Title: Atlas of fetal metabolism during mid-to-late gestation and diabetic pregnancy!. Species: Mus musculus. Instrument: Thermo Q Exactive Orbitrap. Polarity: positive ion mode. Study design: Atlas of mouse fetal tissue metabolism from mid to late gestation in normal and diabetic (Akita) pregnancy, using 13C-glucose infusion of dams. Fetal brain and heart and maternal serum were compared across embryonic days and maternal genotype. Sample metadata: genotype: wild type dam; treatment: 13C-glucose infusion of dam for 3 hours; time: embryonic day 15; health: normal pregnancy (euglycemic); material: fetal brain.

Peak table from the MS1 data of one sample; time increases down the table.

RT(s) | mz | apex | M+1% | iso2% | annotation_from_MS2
514 | 184.0444 | 2.6e5 | - | - |
514 | 146.0268 | 2.5e5 | 14 | - |
517 | 569.0547 | 4.5e5 | 16 | 6 |
523 | 142.0262 | 2.1e7 | 0 | 1 |
523 | 156.0766 | 8.1e6 | 7 | 1 | C6H9N3O2 [M+H]+
523 | 283.0448 | 3.1e6 | 5 | 2 | C4H17N2O8P2+
523 | 424.0635 | 1.1e6 | 7 | 2 |
523 | 353.1133 | 7.7e5 | 11 | 5 |
523 | 143.0296 | 5.0e5 | - | - |
523 | 565.0825 | 4.5e5 | 13 | - |
523 | 325.0916 | 3.0e5 | 9 | - |
523 | 110.0715 | 2.8e5 | 7 | - |
526 | 164.0080 | 3.4e5 | - | - |
529 | 142.0708 | 2.3e5 | - | - |
539 | 324.0582 | 3.4e5 | 10 | - |
545 | 198.0970 | 2.9e6 | 6 | 1 |
545 | 447.0665 | 1.3e6 | 12 | 4 | C11H21N4O11P2+
545 | 279.0469 | 3.5e5 | - | - |
548 | 212.0946 | 2.3e7 | 7 | 5 | C7H18NO4S+
548 | 203.0523 | 3.6e6 | 6 | 1 |
548 | 244.0787 | 1.1e6 | 9 | - |
548 | 194.0843 | 5.4e5 | - | - |
548 | 383.1149 | 3.8e5 | 15 | - |
552 | 191.0660 | 3.4e5 | 10 | - |
552 | 261.0364 | 2.5e5 | 17 | 10 |
561 | 291.1292 | 3.7e5 | - | - |
564 | 584.0875 | 4.1e5 | 43 | - |
571 | 405.0084 | 2.7e5 | 14 | 7 |
574 | 508.0021 | 3.8e6 | 14 | 5 |
574 | 364.0643 | 8.4e5 | 14 | 4 |
574 | 422.0350 | 8.4e5 | 14 | 6 |
574 | 529.9683 | 3.7e5 | 27 | 17 |
574 | 525.0284 | 2.7e5 | 15 | 6 |
577 | 570.9977 | 8.3e5 | 28 | 17 |
577 | 243.0736 | 7.1e5 | - | - |
577 | 239.1385 | 4.1e5 | 13 | - | C12H19N2O3+
580 | 278.0629 | 4.3e5 | 15 | 10 |
580 | 242.6415 | 2.8e5 | 21 | - |
580 | 261.0365 | 2.3e5 | 16 | 8 |
584 | 175.1439 | 1.2e6 | 11 | - | C8H19N2O2+
584 | 375.1137 | 2.5e5 | 13 | - |
590 | 131.1178 | 2.5e5 | 15 | - |
593 | 305.0972 | 7.6e6 | 13 | 3 |
593 | 631.1691 | 1.2e6 | 27 | 9 | C22H32N4NaO16+
593 | 408.1603 | 8.8e5 | 17 | 4 |
593 | 148.0602 | 6.6e5 | - | - |
597 | 327.0791 | 1.4e6 | 13 | 3 |
597 | 343.0530 | 3.3e5 | 13 | 7 |
600 | 538.1666 | 2.5e5 | 23 | - |
606 | 171.1125 | 1.3e6 | 9 | - | C8H15N2O2+
606 | 308.0811 | 4.0e5 | 24 | - |
609 | 613.1578 | 1.1e7 | 27 | 11 |
609 | 307.0825 | 6.3e6 | 28 | - |
609 | 635.1401 | 6.1e5 | 24 | 12 |
613 | 104.1072 | 9.6e6 | - | - |
613 | 212.0907 | 3.0e5 | 25 | - |
619 | 203.1500 | 3.0e6 | 9 | 1 | C8H19N4O2+
619 | 104.1351 | 3.1e5 | 5 | - |
622 | 104.1187 | 2.6e5 | 6 | 12 |
626 | 104.1072 | 2.5e7 | 0 | - |
626 | 105.1105 | 1.4e6 | 2 | - |
632 | 104.1361 | 2.3e5 | - | - |
639 | 502.0011 | 4.7e5 | 14 | 7 |
639 | 444.0305 | 4.0e5 | 12 | 5 |
643 | 210.0606 | 6.0e5 | - | - |
646 | 215.0157 | 1.3e6 | - | - |
646 | 216.0191 | 5.0e5 | - | - |
646 | 217.0224 | 5.0e5 | - | - |
659 | 189.1595 | 2.1e6 | 9 | - | C9H21N2O2+
666 | 191.1388 | 9.9e5 | 9 | - |
670 | 116.0708 | 1.0e6 | 8 | 3 | C5H9NO2 [M+H]+
673 | 133.0971 | 4.5e6 | 0 | 3 |
673 | 115.0868 | 3.7e5 | 7 | 2 |
673 | 134.1004 | 3.6e5 | - | - |
694 | 189.1344 | 5.4e5 | 7 | - | Targinine, C7H16N4O2 [M+H]+
701 | 161.1282 | 4.8e6 | 8 | - | N-Methyllysine, C7H16N2O2 [M+H]+
739 | 169.0945 | 8.2e5 | - | - |
739 | 191.0764 | 2.3e5 | - | - |
742 | 358.1997 | 1.9e6 | 13 | 4 |
742 | 293.2176 | 4.7e5 | 12 | - |
742 | 147.0653 | 3.0e5 | 7 | - |
742 | 147.1311 | 2.9e5 | 7 | - |
745 | 147.1125 | 3.2e7 | 7 | 1 |
745 | 130.0862 | 1.8e6 | 7 | 1 | C6H12NO2+
749 | 322.0760 | 1.1e7 | 13 | 3 | C11H16NO10+
749 | 468.1813 | 3.6e6 | 19 | 5 |
749 | 104.0709 | 8.4e5 | - | - |
749 | 304.0655 | 3.8e5 | 14 | 3 | C11H14NO9+
749 | 147.1588 | 3.1e5 | 6 | - |
749 | 147.0926 | 3.0e5 | 9 | - |
749 | 148.1096 | 2.4e5 | 8 | - |
752 | 344.0579 | 1.5e6 | 13 | 4 | C11H15NNaO10+
752 | 665.1270 | 6.8e5 | 27 | 10 |
752 | 555.1455 | 2.9e5 | 21 | - |
752 | 660.1714 | 2.8e5 | 29 | 9 |
752 | 360.0317 | 2.6e5 | 13 | 7 |
752 | 147.1611 | 2.4e5 | 8 | - |
758 | 246.1807 | 2.0e6 | 12 | - | C11H24N3O3+
768 | 175.0561 | 2.3e5 | 7 | - |
775 | 175.0942 | 2.7e5 | 8 | - |
778 | 175.1186 | 3.8e7 | 8 | - | Arginine, C6H14N4O2 [M+H]+
778 | 176.1162 | 5.1e5 | 18 | - |
778 | 386.2057 | 3.3e5 | 16 | 4 |
782 | 197.1006 | 4.8e5 | 8 | - | Arginine, C6H14N4O2 [M+Na]+
785 | 175.0585 | 2.9e5 | 8 | - |
789 | 171.1489 | 2.9e5 | - | - |
796 | 137.0708 | 2.8e5 | 6 | - |
816 | 189.1343 | 6.0e6 | 8 | - | Homoarginine, C7H16N4O2 [M+H]+
833 | 257.9321 | 2.5e5 | - | - |
890 | 104.0709 | 5.5e5 | - | - |
1079 | 168.9457 | 6.6e5 | - | - |
1095 | 234.0766 | 4.9e5 | 7 | - |
1095 | 274.9095 | 3.2e5 | 2 | 2 |
1099 | 128.9534 | 3.6e6 | 1 | 1 |
1099 | 168.9457 | 1.7e6 | 1 | 1 |
1099 | 234.9173 | 6.4e5 | 2 | 1 |
1099 | 296.9173 | 3.9e5 | 3 | 2 |
1099 | 318.8992 | 2.8e5 | 4 | 2 |
1099 | 106.9717 | 2.8e5 | - | - |
1099 | 274.9353 | 2.3e5 | 4 | - |
1109 | 144.9271 | 1.5e6 | 1 | 10 |
1113 | 184.9196 | 4.9e5 | - | - |
1119 | 200.8935 | 3.8e5 | - | - |
1123 | 176.8749 | 2.7e6 | - | - |
1123 | 78.9562 | 5.8e5 | - | - |
1126 | 94.9300 | 2.6e6 | - | - |
1130 | 160.9011 | 3.8e6 | 1 | 15 |
1130 | 216.8673 | 5.9e5 | - | - |
1130 | 298.8127 | 3.4e5 | 2 | 28 |
1130 | 260.8570 | 3.3e5 | - | - |
1133 | 176.8750 | 7.2e6 | 1 | 23 |
1133 | 94.9299 | 3.3e6 | - | - |
1133 | 250.0504 | 1.8e6 | 7 | 7 | C7H17KNO4S+
1133 | 138.9192 | 9.7e5 | 1 | 16 |
1133 | 276.8308 | 6.5e5 | 2 | 29 |
1133 | 96.9280 | 5.6e5 | - | - |
1133 | 338.8310 | 4.2e5 | 4 | 25 |
1133 | 232.8412 | 3.5e5 | - | - |
1133 | 376.7868 | 2.6e5 | 4 | 38 |
1133 | 238.8751 | 2.4e5 | - | - |
1133 | 314.7865 | 2.3e5 | - | - |
1157 | 171.1488 | 2.9e5 | - | - |
1369 | 234.0766 | 5.2e5 | 7 | - |
1373 | 214.0903 | 4.8e5 | 8 | - |
1373 | 276.1952 | 4.5e5 | 18 | - | C17H26NO2+
1373 | 279.1584 | 2.7e5 | 17 | - |
1376 | 228.1954 | 6.5e5 | 14 | - | C13H26NO2+
1376 | 313.1426 | 6.4e5 | 20 | 2 |
1389 | 202.1798 | 5.5e5 | 11 | - | 4-Hydroxy-1-(2-hydroxyethyl)-2,2,6,6-tetramethylpiperidine, C11H23NO2 [M+H]+
1389 | 274.2732 | 3.0e5 | 17 | - |
